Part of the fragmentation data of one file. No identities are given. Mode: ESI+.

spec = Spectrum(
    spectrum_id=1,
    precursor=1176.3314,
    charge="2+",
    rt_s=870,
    peak_list=[(355.0697,100),(359.0278,62),(299.0619,48),(356.0708,37),(285.0096,32),(429.0888,32),(357.0680,27),(360.0292,18),(371.1002,15),(430.0900,15),(300.0618,15),(225.0430,14),(361.0276,13),(341.0193,11),(286.0099,10),(301.0581,9),(372.1037,8),(281.0508,8),(223.0637,5),(287.0077,5),(2139.1355,5),(415.0381,4),(239.0954,4),(960.9697,3),(1040.4126,3),(1145.3188,3),(268.9767,3),(503.1083,3)]
)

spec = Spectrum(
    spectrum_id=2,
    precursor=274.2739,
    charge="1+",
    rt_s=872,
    peak_list=[(274.2738,100),(76.8732,1)]
)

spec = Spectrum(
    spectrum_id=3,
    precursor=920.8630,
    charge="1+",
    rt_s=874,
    peak_list=[(88.1122,100),(91.3747,18),(532.4675,5),(155.4202,4),(90.4413,4)]
)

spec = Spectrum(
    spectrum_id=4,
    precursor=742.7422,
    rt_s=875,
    peak_list=[(528.7785,100),(546.7902,79),(510.7649,48),(426.8287,12),(715.5195,9),(642.7842,9),(187.0762,8),(216.9022,8),(118.0346,8),(367.8054,8)]
)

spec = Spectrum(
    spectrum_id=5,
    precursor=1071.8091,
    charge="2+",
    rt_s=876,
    peak_list=[(355.0700,100),(237.0793,76),(359.0275,57),(299.0619,44),(285.0092,35),(356.0702,31),(429.0870,30),(371.1009,22),(238.0802,22),(360.0299,18),(357.0696,14),(225.0434,14),(430.0911,12),(300.0638,7),(239.0760,6),(223.0638,6),(149.0445,6),(355.1107,5),(341.0163,5),(361.0290,5),(239.0967,5),(286.0089,4),(281.0489,4),(1639.7155,4),(224.0631,4),(635.6083,4),(372.1059,4),(468.4115,3)]
)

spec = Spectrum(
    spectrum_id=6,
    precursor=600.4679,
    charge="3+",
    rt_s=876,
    peak_list=[(404.8477,100),(415.2535,39),(386.8367,32),(133.0859,19),(177.1122,14),(284.8889,12),(600.4703,8),(502.8287,4),(221.1385,3),(164.9303,3),(1123.6592,2),(712.9481,2),(674.9332,2),(486.2300,2),(324.1770,2)]
)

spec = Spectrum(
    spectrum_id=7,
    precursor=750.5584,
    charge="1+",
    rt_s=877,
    peak_list=[(88.1121,100),(217.0941,2)]
)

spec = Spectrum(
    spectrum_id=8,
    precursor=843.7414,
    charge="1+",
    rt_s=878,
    peak_list=[(843.7372,100),(587.4980,13),(213.1473,10),(344.1697,10),(323.2594,9)]
)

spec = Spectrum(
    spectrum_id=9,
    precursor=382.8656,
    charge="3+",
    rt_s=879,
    peak_list=[(284.8886,100),(164.9299,67),(266.8781,45),(262.9067,18),(142.9479,8),(244.8960,7),(364.8552,4),(346.8439,4),(382.8656,3)]
)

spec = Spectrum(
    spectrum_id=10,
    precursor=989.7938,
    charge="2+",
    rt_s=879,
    peak_list=[(355.0700,100),(356.0696,49),(359.0277,42),(285.0096,36),(299.0621,36),(371.0995,24),(357.0685,13),(429.0889,13),(239.0936,9),(225.0431,8),(715.4564,8),(430.0916,8),(897.2173,7),(223.0630,7),(445.1240,7),(281.0508,7),(341.0137,6),(490.5249,6),(424.7426,6),(282.0508,6),(286.0111,6),(216.6569,5),(149.0440,5),(151.8401,4)]
)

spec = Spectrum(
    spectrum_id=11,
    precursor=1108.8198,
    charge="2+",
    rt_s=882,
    peak_list=[(355.0697,100),(237.0791,79),(359.0273,54),(299.0616,46),(285.0095,40),(356.0710,36),(429.0897,33),(300.0623,21),(371.1016,20),(357.0711,18),(360.0302,17),(223.0637,16),(238.0799,15),(225.0428,15),(430.0887,12),(281.0514,7),(239.0755,6),(361.0297,6),(341.0181,5),(239.0969,5),(431.0840,5),(372.1024,4),(342.0187,4),(1150.3046,4),(519.6245,4),(935.5095,4),(301.0603,4),(373.0843,4)]
)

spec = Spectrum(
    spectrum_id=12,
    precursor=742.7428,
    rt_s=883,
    peak_list=[(528.7776,100),(546.7881,64),(510.7618,46),(426.8302,9),(60.0810,7),(348.1448,7),(78.0087,6),(141.0015,6),(88.0041,6),(340.0771,6)]
)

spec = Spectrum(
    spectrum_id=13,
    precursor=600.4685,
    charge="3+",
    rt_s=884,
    peak_list=[(404.8475,100),(415.2536,45),(386.8362,33),(133.0857,24),(177.1116,13),(284.8889,9),(600.4678,5),(502.8236,4),(221.1389,4),(1236.5504,3),(1796.0867,3),(818.5439,3),(999.2645,2),(368.8260,2)]
)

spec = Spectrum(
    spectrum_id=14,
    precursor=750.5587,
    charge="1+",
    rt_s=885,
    peak_list=[(88.1121,100),(576.5033,3),(197.0450,2),(325.2743,2),(526.2375,2),(634.1272,2)]
)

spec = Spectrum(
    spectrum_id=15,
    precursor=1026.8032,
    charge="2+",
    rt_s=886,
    peak_list=[(355.0694,100),(299.0607,47),(359.0288,45),(356.0717,44),(285.0095,40),(429.0893,25),(300.0611,22),(371.1011,14),(223.0627,12),(225.0427,11),(430.0879,10),(360.0321,9),(239.0948,9),(1437.0614,9),(357.0686,8),(341.0206,8),(405.9739,6),(292.5365,6),(149.0441,6),(148.7132,5),(189.1173,5),(210.3790,5),(209.9717,5),(203.5878,4)]
)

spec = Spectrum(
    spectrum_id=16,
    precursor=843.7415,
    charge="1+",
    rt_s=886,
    peak_list=[(843.7333,100),(636.0763,19),(603.9500,18),(585.2929,16),(423.7435,16),(532.4186,15),(168.9634,14),(65.9198,11)]
)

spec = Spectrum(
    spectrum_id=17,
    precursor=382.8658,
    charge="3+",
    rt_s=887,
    peak_list=[(284.8886,100),(164.9300,65),(266.8781,44),(262.9067,20),(142.9481,8),(244.8958,6),(364.8538,5),(346.8438,4),(382.8625,3),(91.3669,3)]
)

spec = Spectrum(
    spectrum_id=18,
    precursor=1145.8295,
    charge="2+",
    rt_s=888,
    peak_list=[(355.0695,100),(237.0796,73),(359.0292,65),(299.0613,54),(356.0713,33),(285.0089,30),(429.0885,29),(360.0293,23),(238.0804,21),(371.1043,19),(225.0434,9),(357.0662,7),(430.0897,7),(239.0742,7),(281.0499,7),(286.0093,7),(239.0951,6),(372.1045,6),(1294.9556,6),(2168.8955,6),(223.0626,6),(341.0197,5),(361.0280,5),(628.6806,5),(484.1595,4),(238.6580,4),(282.0824,4),(300.0662,4)]
)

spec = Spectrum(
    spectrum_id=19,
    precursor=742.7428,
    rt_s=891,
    peak_list=[(528.7777,100),(546.7891,49),(510.7668,49),(59.0495,9),(426.8323,7),(543.1508,7),(448.8103,6),(482.2488,5),(478.5773,5),(194.1503,5),(652.7453,5),(506.7956,4),(358.3440,4),(179.9801,4),(109.0556,4),(71.0323,4)]
)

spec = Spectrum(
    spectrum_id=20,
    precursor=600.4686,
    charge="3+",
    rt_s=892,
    peak_list=[(404.8477,100),(415.2535,49),(386.8365,34),(133.0858,16),(177.1120,11),(600.4705,9),(284.8889,5),(327.2050,4),(1003.3892,3),(502.8260,3),(368.8302,3),(629.5251,3),(221.1371,3),(613.8625,2),(306.8713,2),(164.9295,2),(371.2321,2),(423.0013,2),(309.1938,2),(181.8197,2)]
)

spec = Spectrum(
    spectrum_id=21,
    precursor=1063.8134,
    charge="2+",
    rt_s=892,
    peak_list=[(355.0698,100),(359.0272,57),(299.0617,55),(356.0699,43),(285.0095,36),(429.0916,29),(371.1032,21),(225.0425,12),(300.0621,12),(360.0299,11),(357.0693,10),(2006.1422,9),(1520.4086,9),(430.0927,8),(1436.9924,8),(149.0448,8),(807.9509,8),(223.0654,7),(971.7053,7),(1022.5900,7),(1044.8009,7),(341.0189,7),(344.9784,7),(361.0263,6),(239.0955,6),(286.0081,6),(698.0405,6),(292.6039,5)]
)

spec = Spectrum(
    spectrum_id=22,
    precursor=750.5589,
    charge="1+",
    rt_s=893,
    peak_list=[(88.1121,100),(205.8168,2),(697.5325,2)]
)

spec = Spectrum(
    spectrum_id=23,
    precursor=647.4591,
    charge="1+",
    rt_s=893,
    peak_list=[(647.4593,100),(441.2913,4),(382.3484,3),(225.8733,3),(220.1330,2),(234.8714,2),(279.2587,2)]
)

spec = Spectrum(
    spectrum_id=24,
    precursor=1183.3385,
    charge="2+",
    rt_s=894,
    peak_list=[(355.0702,100),(237.0790,82),(359.0288,70),(356.0694,58),(285.0100,33),(299.0619,32),(429.0890,32),(360.0287,22),(238.0807,22),(357.0677,12),(430.0917,10),(371.1012,9),(341.0173,9),(300.0618,9),(239.0957,8),(2133.3269,8),(1331.7871,7),(431.0887,7),(742.6479,7),(985.3578,6),(223.0639,6),(225.0418,6),(386.7986,6),(381.6252,5),(279.1035,4)]
)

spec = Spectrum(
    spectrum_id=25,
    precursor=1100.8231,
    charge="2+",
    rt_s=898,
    peak_list=[(355.0698,100),(356.0713,37),(359.0268,36),(299.0621,34),(285.0105,21),(360.0281,12),(371.1025,11),(357.0693,10),(429.0905,9),(430.0934,8),(223.0633,8),(341.0180,7),(281.0511,6),(543.2031,6),(300.0634,6),(361.0309,6),(870.9393,6),(239.0973,6),(225.0439,5),(224.1962,4)]
)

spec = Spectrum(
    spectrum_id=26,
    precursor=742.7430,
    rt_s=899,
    peak_list=[(528.7770,100),(546.7870,58),(510.7666,38),(426.8310,7),(506.7923,6),(483.1911,6),(381.3547,5),(285.7271,5),(331.8434,5),(334.7385,5),(64.0715,4),(66.0679,4),(59.0496,4),(60.9512,4)]
)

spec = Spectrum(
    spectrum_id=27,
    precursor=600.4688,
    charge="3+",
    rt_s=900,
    peak_list=[(404.8474,100),(415.2535,45),(386.8374,35),(133.0858,19),(177.1120,14),(600.4705,9),(284.8890,8),(164.9297,3),(639.9321,3),(960.6348,3),(502.8245,3),(221.1380,3),(943.5149,2),(632.3046,2),(376.2679,2),(942.3787,2)]
)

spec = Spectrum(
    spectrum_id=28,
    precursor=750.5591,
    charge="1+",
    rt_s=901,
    peak_list=[(88.1121,100),(652.3778,2),(635.4000,2)]
)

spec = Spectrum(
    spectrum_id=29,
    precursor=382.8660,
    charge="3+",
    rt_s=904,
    peak_list=[(284.8886,100),(164.9299,66),(266.8779,43),(262.9065,17),(142.9479,9),(244.8963,7),(364.8544,5),(346.8437,4),(382.8639,2)]
)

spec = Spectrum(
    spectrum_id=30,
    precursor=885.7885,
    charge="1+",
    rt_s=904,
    peak_list=[(885.7868,100),(579.5402,6),(785.1997,6),(629.5521,5),(808.3781,5),(464.9978,5),(443.0156,5),(527.9061,5),(253.1000,4),(121.8639,4),(102.1355,4)]
)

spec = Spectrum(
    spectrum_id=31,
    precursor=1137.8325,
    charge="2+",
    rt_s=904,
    peak_list=[(355.0694,100),(359.0279,51),(299.0620,47),(356.0720,30),(285.0096,29),(360.0297,26),(371.1017,20),(429.0879,16),(239.0945,9),(1107.1130,8),(223.0636,8),(766.5751,7),(445.1187,7),(361.0274,7),(357.0662,7),(1804.8202,6),(1423.9274,6),(225.0432,6),(597.0139,6),(767.4396,6),(341.0148,6),(430.0897,6),(281.0498,5),(360.5769,5),(744.7177,5),(372.1038,5),(266.9986,4),(231.6259,4)]
)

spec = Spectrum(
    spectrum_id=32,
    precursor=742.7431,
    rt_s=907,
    peak_list=[(528.7771,100),(546.7877,70),(510.7648,41),(492.7662,8),(408.8220,8),(426.8297,8),(483.7755,8),(59.0495,7),(440.6700,6),(312.8900,6),(125.0797,6),(91.0099,6)]
)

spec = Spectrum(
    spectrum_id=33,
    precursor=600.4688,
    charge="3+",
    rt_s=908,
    peak_list=[(404.8474,100),(415.2544,42),(386.8380,30),(133.0856,22),(177.1125,18),(284.8891,12),(600.4717,5),(502.8219,4),(368.8270,3),(1756.5463,3),(1340.1342,3),(306.8712,3),(382.8664,2)]
)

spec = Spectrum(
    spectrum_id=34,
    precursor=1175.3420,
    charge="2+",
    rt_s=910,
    peak_list=[(355.0694,100),(299.0617,47),(359.0278,38),(356.0683,37),(285.0101,31),(429.0887,27),(357.0683,21),(225.0424,20),(360.0301,13),(239.0949,11),(371.1019,11),(341.0168,10),(430.0870,10),(2300.5098,9),(2105.1960,8),(1239.2438,7),(1078.1870,7),(821.0307,7),(301.0623,7),(1310.2572,6),(266.9989,6),(281.0510,5),(336.8477,5),(335.9992,5),(253.7971,5),(172.1665,4),(216.9813,4),(192.1057,4)]
)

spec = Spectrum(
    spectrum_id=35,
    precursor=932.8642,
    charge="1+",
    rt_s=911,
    peak_list=[(633.5782,100),(603.5294,33),(546.9769,21),(510.1041,20),(168.8640,17),(77.0505,17),(186.8919,16)]
)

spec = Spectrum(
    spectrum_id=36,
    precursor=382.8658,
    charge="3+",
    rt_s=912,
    peak_list=[(284.8887,100),(164.9299,67),(266.8780,43),(262.9066,18),(142.9481,9),(364.8554,6),(244.8962,6),(346.8425,4),(382.8678,3)]
)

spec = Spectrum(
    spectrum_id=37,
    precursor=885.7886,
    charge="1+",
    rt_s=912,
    peak_list=[(885.7827,100),(542.1362,10),(631.1682,10),(576.9734,9),(547.5386,9),(488.8102,8),(540.2271,8),(436.6721,8),(323.6638,8),(561.3718,8),(252.1614,8),(91.1192,8)]
)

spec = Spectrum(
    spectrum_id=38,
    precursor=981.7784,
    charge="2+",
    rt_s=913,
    peak_list=[(355.0692,100),(299.0616,68),(359.0273,47),(239.0944,47),(356.0703,39),(429.0902,33),(225.0430,30),(285.0108,13),(281.0506,12),(221.0844,11),(688.7245,11),(357.0674,11),(149.0446,11),(360.0275,11),(430.0896,10),(300.0609,9),(361.0270,8),(976.1495,8),(269.8616,8),(302.0607,7),(407.9056,7),(223.0629,6),(167.0555,6),(261.6322,5),(224.0631,5),(202.0105,4)]
)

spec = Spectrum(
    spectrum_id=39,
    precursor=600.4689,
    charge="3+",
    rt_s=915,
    peak_list=[(404.8473,100),(415.2535,40),(386.8376,28),(133.0859,17),(177.1115,13),(284.8894,10),(600.4612,6),(266.8767,3),(1655.2054,3),(382.8657,2),(221.1375,2)]
)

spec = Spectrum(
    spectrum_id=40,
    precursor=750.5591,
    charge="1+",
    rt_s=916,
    peak_list=[(88.1122,100),(292.4894,2),(118.6693,2),(123.1985,2),(268.2506,2)]
)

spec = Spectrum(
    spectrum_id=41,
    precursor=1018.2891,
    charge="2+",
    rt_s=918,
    peak_list=[(355.0700,100),(299.0606,66),(359.0282,48),(239.0945,37),(225.0426,24),(356.0707,23),(429.0906,23),(223.0637,19),(285.0093,12),(300.0639,11),(430.0922,11),(221.0836,9),(357.0676,9),(149.0443,8),(632.1316,8),(1310.0369,8),(371.1034,7),(1042.4771,7),(341.0208,7),(1777.7769,7),(360.0305,7),(503.1143,6),(286.0103,6),(281.0522,6),(712.5566,6),(167.0547,5),(246.5620,5),(501.6837,5)]
)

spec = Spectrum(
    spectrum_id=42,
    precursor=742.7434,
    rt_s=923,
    peak_list=[(528.7781,100),(546.7885,82),(510.7703,47),(59.0494,9),(606.0814,6),(473.8879,6),(432.2387,5),(76.0877,5),(65.9173,4)]
)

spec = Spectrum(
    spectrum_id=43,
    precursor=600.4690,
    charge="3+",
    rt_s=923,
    peak_list=[(404.8474,100),(415.2535,37),(386.8370,29),(133.0860,22),(177.1119,13),(600.4705,10),(284.8888,8),(164.9297,4),(368.8255,3),(382.8671,3),(1728.3474,3),(683.6416,3),(221.1382,2),(474.4347,2),(311.3655,2)]
)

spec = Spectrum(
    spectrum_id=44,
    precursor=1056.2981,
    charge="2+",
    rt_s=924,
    peak_list=[(355.0696,100),(299.0614,84),(239.0949,49),(356.0706,43),(359.0294,42),(357.0673,36),(225.0428,34),(429.0901,31),(285.0101,28),(300.0628,28),(221.0850,24),(149.0444,19),(430.0912,19),(415.0389,19),(360.0305,18),(361.0286,16),(371.1041,9),(281.0521,9),(240.0954,9),(301.0597,9),(223.0627,7),(295.1052,7),(167.0559,7),(888.2117,6),(222.0839,6),(431.0896,6),(929.1830,6),(679.1107,5)]
)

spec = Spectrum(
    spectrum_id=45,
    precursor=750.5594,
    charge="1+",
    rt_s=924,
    peak_list=[(88.1121,100),(359.7196,2)]
)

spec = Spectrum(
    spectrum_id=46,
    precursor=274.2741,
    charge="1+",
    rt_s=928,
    peak_list=[(274.2738,100),(88.0757,1),(155.1213,1)]
)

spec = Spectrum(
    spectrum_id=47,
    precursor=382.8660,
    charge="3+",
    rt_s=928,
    peak_list=[(284.8888,100),(164.9299,66),(266.8781,44),(262.9068,18),(142.9480,9),(244.8965,7),(364.8542,5),(346.8443,3),(382.8655,3)]
)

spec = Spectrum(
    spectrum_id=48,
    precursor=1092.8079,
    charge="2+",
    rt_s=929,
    peak_list=[(355.0696,100),(299.0614,90),(239.0952,45),(359.0286,39),(225.0423,37),(356.0703,37),(429.0878,36),(221.0840,26),(285.0095,22),(300.0630,19),(281.0521,17),(357.0695,16),(360.0295,15),(223.0634,15),(431.0879,13),(430.0912,13),(415.0355,11),(295.1033,7),(301.0592,6),(371.1020,6),(341.0176,6),(222.0860,6),(167.0549,6),(286.0103,5),(240.0965,5),(282.0535,5),(361.0287,4),(556.8105,4)]
)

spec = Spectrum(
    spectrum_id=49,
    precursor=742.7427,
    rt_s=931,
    peak_list=[(528.7776,100),(546.7879,56),(510.7648,31),(426.8285,19),(59.0496,8),(444.5084,7),(661.2002,6),(303.0697,5),(132.0311,5),(190.9096,5),(52.9380,4)]
)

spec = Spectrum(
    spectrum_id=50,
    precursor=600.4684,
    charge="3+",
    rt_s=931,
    peak_list=[(404.8475,100),(415.2538,38),(386.8367,28),(133.0856,18),(600.4721,11),(177.1120,9),(284.8893,3),(1614.2367,3),(500.0563,2),(482.9498,2),(306.8712,2)]
)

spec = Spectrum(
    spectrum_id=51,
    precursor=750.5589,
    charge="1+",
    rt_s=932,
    peak_list=[(88.1121,100),(154.9790,2)]
)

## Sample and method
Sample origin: Homo sapiens
Mass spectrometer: Thermo Q Exactive Orbitrap
Material: LNCaP AI cells
Method: positive polarity, reversed-phase C18
Extract: butanol-methanol (1:1)
Run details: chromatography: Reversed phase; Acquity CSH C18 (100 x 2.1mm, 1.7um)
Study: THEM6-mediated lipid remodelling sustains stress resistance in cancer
